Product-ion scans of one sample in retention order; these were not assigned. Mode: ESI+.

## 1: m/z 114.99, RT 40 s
79.022:8 79.055:14 90.948:10 97.065:100

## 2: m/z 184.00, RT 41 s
79.022:72 105.981:10 114.986:100 123.992:76 134.920:7 144.988:99 150.951:53 153.993:6 161.010:7 166.086:27 167.954:7 168.962:43

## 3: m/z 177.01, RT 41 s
76.999:4 86.004:5 97.995:7 98.993:6 107.000:59 107.998:44 116.006:100 117.003:79 125.011:6 126.008:5 137.002:5 137.999:11 146.007:6 147.005:12

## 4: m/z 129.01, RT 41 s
99.012:18 100.001:5 101.006:4 108.017:100

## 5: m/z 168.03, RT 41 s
78.014:21 79.022:9 99.012:15 108.017:73 114.987:5 129.013:31 130.982:8 131.007:9 134.956:10 138.018:100 144.988:8 144.998:26 150.091:13 150.951:13 151.007:6 168.034:82

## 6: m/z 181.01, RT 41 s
84.960:12 101.004:100 102.999:95 136.952:5 152.951:18 158.017:21 170.961:4

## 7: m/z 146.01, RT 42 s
76.999:6 78.014:6 79.022:19 81.018:5 86.004:6 87.045:10 107.000:35 115.984:8 116.006:100 123.992:6 124.990:13 125.011:8 134.920:8

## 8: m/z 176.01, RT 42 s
97.995:5 107.000:37 116.006:100 125.011:9 137.002:6 146.007:13

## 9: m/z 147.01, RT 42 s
78.014:33 79.022:27 81.018:11 84.081:8 86.004:11 88.048:5 97.995:6 107.000:35 107.998:56 108.995:9 116.006:70 117.003:100 124.990:7 125.011:6 125.990:16 126.008:10 137.012:19 138.916:5

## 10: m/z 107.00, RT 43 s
76.999:45 79.022:7 79.055:32 86.004:100 91.055:4 95.009:23

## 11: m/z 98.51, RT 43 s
76.999:48 79.022:8 81.071:5 86.004:100 87.005:22 95.009:24

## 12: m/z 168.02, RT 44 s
78.014:20 79.022:9 99.012:14 108.017:73 116.967:6 129.013:30 130.982:26 131.007:8 134.920:4 134.956:10 138.018:100 144.998:86 150.091:6 150.951:9 151.007:4

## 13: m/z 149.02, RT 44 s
79.022:2 80.946:6 98.956:3 108.017:2 115.970:3 116.966:26 117.966:2 118.990:2 121.029:13 121.040:2 121.966:2 131.954:2 139.009:2 146.959:2 149.023:100

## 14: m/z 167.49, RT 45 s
78.014:82 79.022:34 84.960:8 108.017:63 114.987:12 116.967:9 123.992:16 129.013:17 130.982:25 134.920:10 134.956:35 138.018:100 144.001:13 144.988:41 144.998:77 149.023:7 150.951:43 152.967:11

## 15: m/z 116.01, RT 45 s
75.027:80 76.999:27 86.004:64 93.037:100 95.009:12 107.000:25

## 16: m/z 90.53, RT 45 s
76.999:35 77.989:7 78.995:6 79.018:42 79.022:5 86.004:79 88.000:24 88.005:100

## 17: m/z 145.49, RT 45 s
76.999:6 78.014:6 79.022:86 86.004:10 90.948:6 97.995:6 105.981:5 107.000:52 114.987:98 115.984:8 116.006:100 116.910:6 122.020:7 123.992:66 124.990:8 125.011:6 134.920:46

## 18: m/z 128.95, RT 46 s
99.012:17 100.001:4 108.017:100 128.951:15

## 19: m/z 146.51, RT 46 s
76.999:6 78.014:6 79.022:12 86.004:9 87.045:8 97.995:6 107.000:52 107.998:5 114.987:4 115.984:6 116.006:100 117.003:10 124.990:8 125.011:7 137.012:7

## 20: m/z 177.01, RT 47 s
86.004:5 97.995:6 107.000:56 107.998:44 116.006:100 116.966:24 117.003:73 125.011:8 126.009:5 132.961:5 137.001:5 138.000:9 146.007:5 147.005:15 149.024:7 153.998:4

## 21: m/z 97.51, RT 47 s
76.999:51 79.022:8 86.004:100 95.009:21

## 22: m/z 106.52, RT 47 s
76.999:43 79.022:7 79.055:22 86.004:100 95.009:17

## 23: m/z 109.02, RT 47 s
76.999:54 78.014:6 79.022:11 81.034:10 81.071:11 86.004:100 88.000:11 95.009:20

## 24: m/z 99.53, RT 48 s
76.999:43 77.997:7 79.022:7 81.071:18 86.004:100 87.002:8 88.000:8 88.005:13 95.009:24 97.010:4

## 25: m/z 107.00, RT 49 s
76.999:48 79.022:7 79.055:29 86.004:100 91.055:4 95.009:17

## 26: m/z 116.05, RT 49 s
75.027:93 76.999:24 86.004:47 93.037:100 95.009:10 107.000:17

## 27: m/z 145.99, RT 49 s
79.022:7 86.004:10 87.045:5 97.994:5 107.000:33 115.984:5 116.006:100 124.990:5 125.011:9

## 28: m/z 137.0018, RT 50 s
76.999:13 86.004:26 95.009:7 97.995:5 107.000:37 116.006:100 125.011:8

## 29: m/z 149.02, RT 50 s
79.022:1 80.946:2 93.034:2 98.956:1 108.017:1 115.970:2 116.967:12 121.029:13 121.040:2 121.101:1 121.967:2 130.967:1 131.049:1 131.954:1 139.009:2 149.023:100

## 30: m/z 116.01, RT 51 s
75.027:94 76.999:34 86.004:79 93.037:100 95.009:13 107.000:26

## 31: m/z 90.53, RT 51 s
76.999:22 78.995:15 79.018:56 86.004:54 88.000:13 88.005:100

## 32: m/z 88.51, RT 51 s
76.999:49 79.022:8 86.004:100

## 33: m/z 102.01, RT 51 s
78.998:21 79.019:99 83.010:93 84.053:26 88.001:60 97.008:100

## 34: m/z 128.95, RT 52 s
83.086:8 88.969:5 99.012:15 100.001:5 108.017:100 111.081:7 128.951:37

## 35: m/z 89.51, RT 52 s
78.000:28 87.005:100

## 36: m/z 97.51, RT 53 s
76.999:49 79.022:8 86.004:100 95.009:21

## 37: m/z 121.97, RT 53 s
80.946:83 98.956:22 116.967:100

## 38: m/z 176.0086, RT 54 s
107.000:33 116.006:100 125.011:10 137.002:7 146.007:13

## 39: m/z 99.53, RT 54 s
76.999:44 77.997:5 79.022:7 80.946:5 81.071:22 86.004:100 87.002:11 88.005:17 95.009:26 97.010:6

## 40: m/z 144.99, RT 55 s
79.022:89 84.960:7 90.948:5 105.981:7 114.987:100 116.910:7 121.966:32 122.020:50 123.992:90 134.920:47

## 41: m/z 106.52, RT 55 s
76.999:43 79.022:8 79.055:34 86.004:100 91.055:5 95.009:23

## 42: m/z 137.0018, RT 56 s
76.999:18 86.004:31 95.009:5 97.995:6 107.000:58 116.006:100 125.011:6

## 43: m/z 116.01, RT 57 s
75.027:69 76.999:56 79.022:4 86.004:100 93.037:57 95.009:24 107.000:44 108.995:6

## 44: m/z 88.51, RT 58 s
76.999:51 79.022:7 86.004:100

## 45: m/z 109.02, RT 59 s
76.999:33 79.022:7 81.034:8 81.070:9 86.004:100 88.001:5 95.009:31

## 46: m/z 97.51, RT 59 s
76.999:48 79.022:9 86.004:100 95.009:25

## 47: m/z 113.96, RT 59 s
79.055:7 90.948:100 91.058:9 108.959:6

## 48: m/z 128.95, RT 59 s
83.086:20 87.945:6 88.969:15 99.012:17 105.956:6 108.017:100 111.081:14 128.951:98

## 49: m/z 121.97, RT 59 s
80.946:80 98.956:20 116.967:100

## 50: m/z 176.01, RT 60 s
97.995:7 107.000:44 116.006:100 125.011:8 137.002:8 146.007:12

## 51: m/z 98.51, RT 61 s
76.999:40 78.000:16 79.022:7 80.946:17 81.070:8 86.004:94 87.005:100 90.948:9 95.009:29 96.010:7

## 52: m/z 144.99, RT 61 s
79.022:82 84.960:14 103.956:6 105.981:7 114.987:100 121.966:54 122.020:96 123.992:78 134.920:39

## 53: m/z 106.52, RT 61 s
76.999:51 79.022:9 79.055:38 86.004:100 91.055:5 95.009:23

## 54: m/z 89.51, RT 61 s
78.000:27 87.005:100

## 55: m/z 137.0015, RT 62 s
76.999:15 86.004:31 95.009:6 97.995:6 107.000:54 116.006:100 125.011:8

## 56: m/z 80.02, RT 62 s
76.999:13 77.989:4 80.021:100

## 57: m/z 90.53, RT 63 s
79.019:100 84.946:4 86.004:29 87.005:5 88.001:14 88.005:91 88.024:20

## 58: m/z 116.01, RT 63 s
75.027:85 76.999:46 79.022:6 86.004:100 88.076:4 93.037:71 95.009:26 107.000:36

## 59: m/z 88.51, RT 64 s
76.999:49 79.022:7 86.004:100

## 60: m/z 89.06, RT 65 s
76.999:37 78.000:27 79.022:6 86.004:63 87.005:100

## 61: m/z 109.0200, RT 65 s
76.999:53 79.022:6 81.034:15 81.071:13 86.004:100 95.009:23

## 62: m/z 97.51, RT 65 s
76.999:47 79.022:7 86.004:100 95.009:19

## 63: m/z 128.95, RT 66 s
83.086:17 87.945:3 88.969:14 93.071:3 99.012:14 101.060:3 108.017:66 111.081:18 128.951:100

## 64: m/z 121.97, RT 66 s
80.946:77 98.956:21 116.967:100

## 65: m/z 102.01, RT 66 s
78.998:17 79.019:69 83.010:83 84.053:30 88.000:37 88.024:18 89.999:17 90.024:21 97.008:100

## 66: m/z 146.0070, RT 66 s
79.022:7 86.004:7 87.045:8 107.000:35 116.006:100 118.968:11 125.011:12

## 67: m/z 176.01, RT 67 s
97.995:6 107.000:51 115.971:4 116.006:100 125.011:7 137.002:8 146.007:13

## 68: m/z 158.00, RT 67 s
78.998:13 79.022:33 80.021:8 80.025:20 97.008:32 106.992:98 107.000:19 116.006:33 125.003:100 158.003:7

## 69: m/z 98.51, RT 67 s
76.999:24 78.000:15 79.022:6 80.946:14 81.071:10 86.004:74 87.005:100 90.948:6 95.009:19 96.010:9

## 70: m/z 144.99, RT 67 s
79.022:46 84.960:15 103.956:9 104.009:4 114.987:51 116.910:4 121.966:71 122.020:100 123.992:41 134.920:23

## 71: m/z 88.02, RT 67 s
76.999:52 77.989:6 79.022:8 86.004:100

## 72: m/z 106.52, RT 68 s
76.999:52 79.022:7 79.055:45 86.004:100 91.055:4 95.009:26 95.050:4

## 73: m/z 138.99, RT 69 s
79.022:7 79.950:28 97.960:11 115.970:100 116.006:9 118.002:5 121.029:11 138.986:72

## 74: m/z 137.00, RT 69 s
76.999:15 81.071:6 86.004:32 95.009:7 95.086:4 97.995:5 107.000:51 108.995:5 109.065:4 116.006:100 125.011:7

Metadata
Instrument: Q Exactive
Material: mixture of 137 standard compounds
Dose: 100 nM
Method: Q Exactive
Run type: standard
Data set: 137 Standarts QE No Background
Repository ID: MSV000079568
